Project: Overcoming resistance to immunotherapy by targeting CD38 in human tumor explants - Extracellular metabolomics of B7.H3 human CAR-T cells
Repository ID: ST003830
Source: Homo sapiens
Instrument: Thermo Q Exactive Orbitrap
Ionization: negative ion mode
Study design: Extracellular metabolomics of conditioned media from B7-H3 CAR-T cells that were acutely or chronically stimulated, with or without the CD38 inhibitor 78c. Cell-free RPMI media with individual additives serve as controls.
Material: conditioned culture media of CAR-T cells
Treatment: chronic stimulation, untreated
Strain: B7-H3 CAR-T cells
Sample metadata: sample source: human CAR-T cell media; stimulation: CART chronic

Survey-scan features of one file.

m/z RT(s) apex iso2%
166.051 227 1.7e6 9
248.997 227 6.3e5 -
350.017 227 3.8e5 -
306.078 227 2.6e5 -
357.101 228 2.2e6 -
177.022 228 1.3e6 -
73.029 228 9.3e5 -
115.003 228 8.1e5 -
359.042 228 4.0e5 -
133.991 228 3.2e5 -
103.003 228 2.4e5 -
204.033 229 1.6e6 5
83.014 229 3.4e5 -
99.008 230 2.2e6 -
125.035 230 5.9e5 -
126.056 230 4.4e5 -
185.009 234 7.3e5 -
218.066 234 6.1e5 -
232.924 235 2.3e6 -
194.939 235 3.8e5 -
173.957 235 3.3e5 -
233.924 235 2.9e5 -
204.051 235 2.6e5 -
174.954 235 2.5e5 -
154.014 236 3.7e5 -
174.077 236 2.9e5 -
297.084 236 2.9e5 -
107.036 237 2.6e6 -
106.041 237 1.9e6 -
333.091 237 1.6e6 -
132.056 237 1.4e6 -
145.052 237 1.2e6 -
180.030 237 1.0e6 -
121.052 237 9.0e5 -
131.036 237 8.0e5 -
157.077 237 7.8e5 -
194.049 237 6.9e5 -
163.062 237 6.6e5 -
148.051 237 6.3e5 -
122.036 237 6.2e5 -
171.067 237 6.0e5 -
134.036 237 5.1e5 -
355.074 237 4.9e5 -
118.041 237 4.8e5 -
157.052 237 4.8e5 -
133.052 237 4.5e5 -
136.051 237 4.3e5 -
175.062 237 3.9e5 -
188.092 237 3.8e5 -
108.020 237 3.7e5 -
252.087 237 3.6e5 -
159.067 237 3.5e5 -
196.025 237 3.3e5 -
164.035 237 3.2e5 -
195.113 237 2.8e5 -
189.078 237 2.8e5 -
198.078 237 2.8e5 -
172.062 237 2.6e5 -
162.067 237 2.6e5 -
177.078 237 2.4e5 -
90.009 237 2.4e5 -
182.045 238 8.8e5 -
136.040 238 5.0e5 -
198.954 241 5.2e5 -
152.035 241 3.2e5 -
246.033 244 2.9e5 -
349.003 244 2.6e5 -
127.003 245 1.3e6 -
153.067 245 8.3e5 -
222.077 245 5.7e5 -
334.095 245 3.1e5 -
186.040 247 6.8e5 -
291.097 247 3.3e5 -
225.088 248 4.0e5 -
135.031 248 3.3e5 -
564.112 248 3.2e5 -
383.091 248 2.4e5 -
135.945 249 2.8e6 -
245.030 249 2.7e6 -
249.062 249 2.4e6 -
123.056 249 1.2e6 -
232.924 249 1.1e6 -
115.040 249 7.7e5 -
161.045 249 7.6e5 -
181.995 249 6.1e5 -
132.056 249 6.1e5 -
479.196 249 6.0e5 -
370.868 249 4.0e5 -
451.089 249 3.0e5 -
135.056 249 2.8e5 -
211.061 249 2.6e5 -
158.045 250 5.6e5 -
255.062 250 4.4e5 -
179.035 250 2.3e5 -
124.040 251 3.7e5 -
256.093 253 3.2e5 -
686.206 255 2.6e5 -
468.103 256 3.4e5 -
194.041 256 3.2e5 -
100.040 256 2.4e5 -
76.970 257 1.6e6 -
242.012 257 1.5e6 -
257.030 257 6.4e5 -
218.563 257 3.3e5 -
607.171 258 3.2e5 -
197.039 258 3.1e5 -
75.008 259 1.8e6 -
137.072 259 1.8e6 -
394.964 259 1.5e6 -
389.091 259 1.2e6 -
285.024 259 1.2e6 -
469.100 259 1.1e6 -
134.061 259 1.1e6 -
685.203 259 7.3e5 -
241.035 259 6.2e5 -
154.998 259 4.9e5 -
131.071 259 3.9e5 -
153.990 259 3.2e5 -
439.089 259 2.8e5 -
291.089 259 2.4e5 -
438.133 260 6.0e5 -
248.973 260 2.7e5 -
160.061 262 3.1e5 -
96.009 262 2.8e5 -
158.082 262 2.5e5 -
103.003 263 1.1e6 -
132.012 263 7.3e5 -
83.025 263 3.4e5 -
215.056 263 2.7e5 -
283.045 263 2.5e5 -
395.968 263 2.4e5 -
170.045 264 1.1e6 -
463.117 264 7.8e5 -
224.056 264 4.1e5 -
465.180 264 2.8e5 -
137.072 265 2.5e6 -
345.065 265 4.3e5 -
263.097 265 3.8e5 -
141.067 265 3.1e5 -
188.986 266 2.5e5 -
155.035 266 2.4e5 -
175.047 266 2.3e5 -
103.040 267 2.8e6 -
288.108 267 2.5e6 -
277.017 267 1.2e6 -
145.052 267 8.5e5 -
121.052 267 6.5e5 -
408.105 267 5.6e5 -
171.067 267 5.0e5 -
296.100 267 5.0e5 -
157.052 267 4.7e5 -
175.061 267 4.3e5 -
86.024 267 3.3e5 -
177.078 267 2.5e5 -
147.067 267 2.5e5 -
307.256 267 2.4e5 -
202.072 267 2.4e5 -
124.051 267 2.4e5 -
219.106 268 2.5e6 -
329.093 268 9.1e5 -
132.056 268 8.0e5 -
163.062 268 4.9e5 -
148.051 268 4.5e5 -
146.082 268 3.9e5 -
118.041 268 3.5e5 -
159.067 268 3.4e5 -
370.868 268 3.3e5 -
130.041 268 2.9e5 -
120.056 268 2.6e5 -
360.156 268 2.6e5 -
186.078 268 2.5e5 -
458.150 268 2.5e5 -
119.025 268 2.4e5 -
137.072 270 2.5e6 -
435.134 270 5.6e5 -
188.062 270 5.6e5 -
725.194 270 4.9e5 -
240.085 270 4.2e5 -
640.219 270 2.3e5 -
389.058 271 5.2e5 -
395.065 271 4.3e5 -
455.075 271 3.7e5 -
351.076 271 3.0e5 -
306.966 271 2.4e5 -
127.003 271 2.4e5 -
110.975 272 7.6e5 -
211.024 272 6.6e5 -
228.136 272 4.4e5 -
615.232 272 3.3e5 -
220.107 273 2.7e5 -
307.253 273 2.4e5 -
541.112 274 1.4e6 -
144.103 274 6.3e5 -
157.087 274 5.2e5 -
135.971 274 2.5e5 -
678.236 275 3.0e5 -
112.047 275 2.9e5 -
112.055 275 2.7e5 -
110.975 277 2.1e6 -
164.058 277 4.7e5 -
236.092 278 1.1e6 -
145.014 278 1.0e6 -
143.976 278 2.6e5 -
115.070 279 1.2e6 -
243.051 279 5.3e5 -
113.048 279 4.9e5 -
287.040 280 1.5e6 -
189.004 280 1.4e6 -
327.127 280 8.4e5 -
210.040 280 7.4e5 -
177.040 280 3.3e5 -
219.051 280 3.0e5 -
374.126 280 2.4e5 -
215.067 280 2.4e5 -
498.109 280 2.3e5 -
85.029 282 1.1e6 -
183.006 282 2.8e5 -
333.063 282 2.5e5 -
499.138 283 6.9e5 -
315.035 283 5.9e5 -
147.030 285 8.4e5 -
99.008 285 6.7e5 -
509.077 285 3.6e5 -
292.890 285 3.4e5 -
110.036 285 3.3e5 -
227.019 285 3.1e5 -
641.153 285 2.9e5 -
240.051 285 2.5e5 -
477.051 285 2.4e5 -
271.045 285 2.3e5 -
95.980 286 1.3e6 -
232.924 286 1.2e6 -
221.066 286 1.1e6 -
155.002 286 3.5e5 -
175.024 287 2.5e6 -
573.139 287 9.5e5 -
221.030 287 9.3e5 -
463.084 287 8.6e5 -
154.947 287 7.2e5 -
165.040 287 6.7e5 -
233.092 287 5.5e5 -
244.099 287 5.0e5 -
370.868 287 4.0e5 -
161.009 287 3.9e5 -
76.779 287 3.4e5 -
117.019 288 1.4e6 -
322.077 288 7.7e5 -
197.076 288 6.0e5 -
628.183 288 5.7e5 -
150.056 288 5.4e5 -
312.108 288 4.7e5 -
158.061 288 3.0e5 -
261.042 288 3.0e5 -
437.213 288 2.7e5 -
659.222 289 3.8e5 -
164.083 289 3.8e5 -
218.054 289 3.3e5 -
247.062 289 3.0e5 -
188.056 289 3.0e5 -
639.151 290 2.3e6 -
164.064 290 1.4e6 -
546.154 290 9.9e5 -
258.076 290 6.9e5 -
258.007 290 5.6e5 -
169.061 290 5.3e5 -
164.062 290 5.2e5 -
164.085 290 3.0e5 -
321.080 290 2.7e5 -
355.045 290 2.4e5 -
83.014 291 6.7e5 -
434.087 291 4.8e5 -
84.009 291 4.2e5 -
96.969 291 4.1e5 -
115.003 291 4.1e5 -
312.094 291 3.7e5 -
685.202 291 3.7e5 -
103.999 291 3.6e5 -
119.035 291 3.3e5 -
574.143 291 3.1e5 -
116.959 291 2.7e5 -
78.136 291 2.6e5 -
214.087 291 2.6e5 -
356.029 291 2.4e5 -
307.093 293 1.6e6 -
570.213 293 1.1e6 -
408.141 293 9.6e5 -
274.127 293 7.9e5 -
265.043 293 7.2e5 -
125.024 293 5.9e5 -
307.135 293 5.5e5 -
141.019 293 5.1e5 -
393.112 293 4.9e5 -
231.141 293 4.3e5 -
229.035 293 4.2e5 -
208.061 293 4.2e5 -
281.098 293 3.8e5 -
145.070 293 2.5e5 -
101.024 294 2.5e6 -
173.095 294 1.5e6 -
310.111 294 1.4e6 -
307.097 294 1.1e6 -
204.064 294 1.1e6 -
176.071 294 9.6e5 -
165.069 294 9.3e5 -
323.106 294 7.6e5 -
542.127 294 7.5e5 -
117.055 294 7.3e5 -
171.030 294 6.4e5 -
173.009 294 6.2e5 -
525.066 294 4.5e5 -
323.139 294 4.4e5 -
253.075 294 4.3e5 -
465.099 294 3.9e5 -
462.172 294 2.9e5 -
306.969 294 2.5e5 -
215.019 294 2.4e5 -
173.045 295 1.2e6 -
451.026 295 5.0e5 -
414.097 295 4.6e5 -
306.057 295 4.5e5 -
454.065 295 4.1e5 -
305.096 295 3.9e5 -
279.038 295 3.9e5 -
164.128 295 3.8e5 -
78.137 295 3.4e5 -
310.120 295 3.1e5 -
234.077 295 3.0e5 -
267.121 295 2.7e5 -
288.044 295 2.4e5 -
410.087 296 8.7e5 -
519.129 296 6.4e5 -
156.075 296 5.6e5 -
135.045 296 3.1e5 -
164.094 296 3.0e5 -
307.083 297 2.7e5 -
311.113 297 2.3e5 -
409.128 297 2.3e5 -
258.061 298 1.9e6 -
112.040 298 1.1e6 -
265.074 298 9.9e5 -
162.056 298 3.9e5 -
113.035 298 2.6e5 -
281.150 298 2.4e5 -
518.126 299 2.6e6 -
245.077 299 2.0e6 -
232.924 299 1.8e6 -
100.985 299 1.3e6 -
154.947 299 1.1e6 -
190.087 299 1.1e6 -
266.118 299 9.2e5 -
96.977 299 8.1e5 -
132.056 299 7.7e5 -
121.052 299 6.4e5 -
145.052 299 6.1e5 -
353.049 299 5.6e5 -
197.009 299 5.5e5 -
163.062 299 5.4e5 -
182.053 299 5.3e5 -
192.066 299 5.1e5 -
171.067 299 4.2e5 -
236.105 299 3.9e5 -
317.050 299 3.6e5 -
192.048 299 3.3e5 -
218.118 299 2.7e5 -
198.078 299 2.5e5 -
189.077 299 2.5e5 -
153.019 301 3.1e5 -
343.088 302 2.5e5 -
645.253 303 3.2e5 -
76.970 304 1.5e6 -
277.056 304 3.9e5 -
188.986 305 1.1e6 -
239.140 305 4.8e5 -
201.040 305 3.5e5 -
644.250 309 8.6e5 -
435.063 309 6.8e5 -
230.066 309 4.6e5 -
396.113 309 2.5e5 -
330.063 309 2.4e5 -
224.090 310 7.1e5 -
135.066 310 2.8e5 -
281.083 310 2.4e5 -
82.954 311 3.7e5 -
317.068 311 3.4e5 -
244.118 311 3.3e5 -
219.067 311 3.0e5 -
299.040 311 2.5e5 -
294.144 311 2.5e5 -
103.040 312 2.0e6 -
146.045 312 1.5e6 -
175.047 312 6.6e5 -
241.035 312 6.0e5 -
165.019 312 3.1e5 -
91.042 313 1.7e6 -
130.051 313 7.7e5 -
91.016 313 5.5e5 -
91.062 313 5.5e5 -
91.029 313 4.5e5 -
553.167 313 3.0e5 -
74.024 313 2.6e5 -
